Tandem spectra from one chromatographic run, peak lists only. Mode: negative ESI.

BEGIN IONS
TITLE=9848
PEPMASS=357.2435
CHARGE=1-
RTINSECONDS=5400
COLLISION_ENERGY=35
315.0880 3
341.3235 100
343.2733 7
END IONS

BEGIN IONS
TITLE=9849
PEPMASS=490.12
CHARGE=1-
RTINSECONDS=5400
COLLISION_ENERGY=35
213.1221 3
400.4268 2
416.2287 3
417.2166 2
452.1306 2
454.2081 100
455.1917 4
471.3799 5
472.2203 7
END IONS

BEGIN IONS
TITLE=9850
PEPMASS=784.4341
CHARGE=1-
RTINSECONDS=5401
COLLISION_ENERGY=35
441.5367 8
454.2034 9
455.2986 14
456.1837 100
466.1416 3
575.0082 11
704.2079 2
740.3572 6
748.5756 14
750.5834 39
766.7729 4
768.7111 6
END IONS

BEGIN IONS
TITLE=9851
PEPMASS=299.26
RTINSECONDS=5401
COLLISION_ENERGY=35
165.0806 3
169.1987 7
171.2218 6
180.9989 5
182.2350 3
184.9612 9
197.1945 3
197.9891 4
199.1153 10
204.9468 3
239.2137 10
241.1407 6
253.2626 18
255.0677 42
255.7159 8
257.3187 4
261.2209 5
262.0275 4
263.1343 23
263.9078 20
270.7978 7
279.2644 13
281.3054 100
283.1057 15
END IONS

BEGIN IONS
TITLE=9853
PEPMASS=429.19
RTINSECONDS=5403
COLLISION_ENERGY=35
339.3967 2
341.1876 2
349.3019 100
350.3357 4
END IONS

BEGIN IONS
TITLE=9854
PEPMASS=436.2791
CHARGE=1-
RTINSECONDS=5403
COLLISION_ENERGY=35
140.1333 6
196.0224 100
208.9607 2
239.2121 7
240.2495 2
306.2531 2
375.3779 62
378.2839 7
380.2385 2
390.2889 9
397.7555 7
400.4554 4
417.2737 7
418.3918 8
END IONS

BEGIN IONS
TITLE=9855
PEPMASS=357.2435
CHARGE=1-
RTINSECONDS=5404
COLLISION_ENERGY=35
341.3216 100
343.3049 3
END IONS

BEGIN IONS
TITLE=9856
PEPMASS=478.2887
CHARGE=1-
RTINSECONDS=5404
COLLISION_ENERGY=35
196.0180 5
214.0241 3
281.2408 100
433.3767 5
END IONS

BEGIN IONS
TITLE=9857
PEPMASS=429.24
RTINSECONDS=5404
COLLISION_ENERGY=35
339.2865 3
349.3439 100
350.3737 7
END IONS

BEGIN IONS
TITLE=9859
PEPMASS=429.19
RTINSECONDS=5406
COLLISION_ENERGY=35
331.3564 4
339.3191 4
341.3104 3
349.4050 100
411.3696 5
END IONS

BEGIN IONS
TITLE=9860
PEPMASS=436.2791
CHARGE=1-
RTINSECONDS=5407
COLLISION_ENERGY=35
140.0682 4
182.8361 2
195.9929 100
208.0516 3
361.2419 3
362.0680 3
368.2970 5
375.3346 91
376.4516 7
390.0770 8
392.3279 4
393.2761 7
400.2965 5
408.2898 3
409.0122 2
417.4826 15
418.2292 8
421.3715 4
422.3854 2
END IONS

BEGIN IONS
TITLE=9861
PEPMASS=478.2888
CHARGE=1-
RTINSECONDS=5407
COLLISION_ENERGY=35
281.3089 100
282.2751 39
461.2981 5
END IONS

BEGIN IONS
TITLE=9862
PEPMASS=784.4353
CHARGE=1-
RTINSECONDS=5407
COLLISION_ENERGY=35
397.0884 2
452.4721 3
454.2291 100
744.3888 3
748.5654 15
END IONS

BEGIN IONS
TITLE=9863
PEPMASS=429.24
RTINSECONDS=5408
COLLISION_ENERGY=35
349.2906 100
350.4065 8
END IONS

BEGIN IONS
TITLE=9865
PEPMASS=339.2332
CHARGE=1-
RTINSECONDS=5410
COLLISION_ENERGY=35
170.1190 6
183.0170 58
184.0275 11
197.1298 8
210.9583 3
225.2425 5
239.1222 5
245.2545 4
257.0753 2
265.1910 2
271.2963 4
275.3398 3
279.2623 2
295.3564 4
303.9443 3
311.3704 4
321.3272 100
323.2629 44
END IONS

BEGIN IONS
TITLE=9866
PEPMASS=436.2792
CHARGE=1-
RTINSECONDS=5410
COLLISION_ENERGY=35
140.0009 14
152.9418 3
196.0313 100
224.9116 4
239.2961 23
364.4414 6
375.2947 78
391.9202 6
393.2401 2
399.9477 5
409.1204 2
417.1066 6
417.8178 10
419.3102 3
END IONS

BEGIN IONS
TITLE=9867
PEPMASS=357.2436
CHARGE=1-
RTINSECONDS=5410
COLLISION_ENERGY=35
215.1819 2
229.1398 3
243.1490 3
257.2615 3
263.3205 4
285.2690 5
298.8173 3
313.1711 4
315.2563 3
339.2742 100
341.3015 19
END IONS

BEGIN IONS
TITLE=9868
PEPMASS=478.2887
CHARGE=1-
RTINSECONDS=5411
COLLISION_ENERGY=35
281.2649 100
461.1002 3
END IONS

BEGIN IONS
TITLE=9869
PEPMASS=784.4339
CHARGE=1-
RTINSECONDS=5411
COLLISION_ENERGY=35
452.1816 2
453.3447 3
454.3179 100
740.6454 2
748.5532 13
END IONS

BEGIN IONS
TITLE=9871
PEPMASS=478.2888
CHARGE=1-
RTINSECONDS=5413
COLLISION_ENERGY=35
281.3010 100
END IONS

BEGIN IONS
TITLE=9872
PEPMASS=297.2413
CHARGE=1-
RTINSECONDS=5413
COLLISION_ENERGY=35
169.1678 18
171.1254 8
183.1271 25
184.0038 4
197.2118 19
235.1534 2
237.1781 3
251.2737 5
253.3103 29
261.7813 8
279.2626 100
END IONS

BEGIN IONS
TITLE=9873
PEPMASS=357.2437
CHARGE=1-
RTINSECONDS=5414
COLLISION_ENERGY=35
187.1021 3
201.0372 5
229.1335 5
243.2392 4
245.2968 2
257.1523 3
285.1321 7
297.3317 3
299.2943 3
311.0509 3
313.1307 3
321.8829 3
323.3863 7
339.3347 100
341.3506 14
END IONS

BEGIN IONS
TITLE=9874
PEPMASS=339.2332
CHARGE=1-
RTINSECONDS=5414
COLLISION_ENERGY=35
170.0110 6
182.9427 51
197.0983 5
211.1679 3
239.0766 5
253.0750 4
255.2928 2
271.1703 3
275.2654 4
295.2567 5
303.1395 2
321.3008 100
323.3114 33
END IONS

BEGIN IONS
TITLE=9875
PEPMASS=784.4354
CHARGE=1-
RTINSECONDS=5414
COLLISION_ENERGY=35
439.2593 2
452.4127 4
454.2933 100
520.1395 3
738.1011 2
747.4631 4
748.6257 33
753.9689 2
766.8179 6
END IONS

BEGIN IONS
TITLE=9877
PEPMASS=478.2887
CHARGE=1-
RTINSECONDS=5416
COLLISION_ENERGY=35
281.3167 100
END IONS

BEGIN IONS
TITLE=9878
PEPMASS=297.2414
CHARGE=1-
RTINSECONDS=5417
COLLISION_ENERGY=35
169.0814 15
171.1815 4
183.0065 34
184.1079 3
185.1905 3
197.1175 15
198.1146 5
233.2113 3
251.1892 12
253.3040 34
261.7167 9
277.2903 3
279.2367 100
280.1332 4
END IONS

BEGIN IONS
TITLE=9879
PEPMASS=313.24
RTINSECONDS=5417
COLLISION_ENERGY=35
100.9182 2
172.8349 4
184.0855 6
185.0167 16
186.1256 7
211.1015 4
213.1058 10
225.0633 3
241.1680 7
245.0067 3
249.2101 3
253.2635 89
255.1524 4
267.3113 10
269.1379 21
277.0612 5
285.1724 4
295.1847 100
297.2803 6
END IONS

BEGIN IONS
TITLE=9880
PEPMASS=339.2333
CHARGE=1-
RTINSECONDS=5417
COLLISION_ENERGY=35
169.9459 3
183.0126 61
184.1164 7
197.1197 6
198.0596 6
211.1806 3
212.1285 7
271.2932 8
275.3333 10
293.1551 5
293.8213 3
295.3311 10
321.2426 100
323.1311 49
END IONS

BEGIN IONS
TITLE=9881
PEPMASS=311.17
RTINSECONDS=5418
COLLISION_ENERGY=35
182.9901 100
184.0277 27
185.1788 4
197.1944 7
198.0434 6
211.1277 5
225.1683 4
226.2138 2
239.0842 4
247.2906 6
249.2883 29
254.2812 2
267.1132 17
293.1766 48
END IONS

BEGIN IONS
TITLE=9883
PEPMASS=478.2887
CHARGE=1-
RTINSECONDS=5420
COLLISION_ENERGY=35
281.3032 100
END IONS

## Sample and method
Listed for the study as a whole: food metagenome, blank sample
Instrument: LTQ-FT (Thermo Fisher Scientific)
Run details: food: Liquid milk; organism: food metagenome
Project: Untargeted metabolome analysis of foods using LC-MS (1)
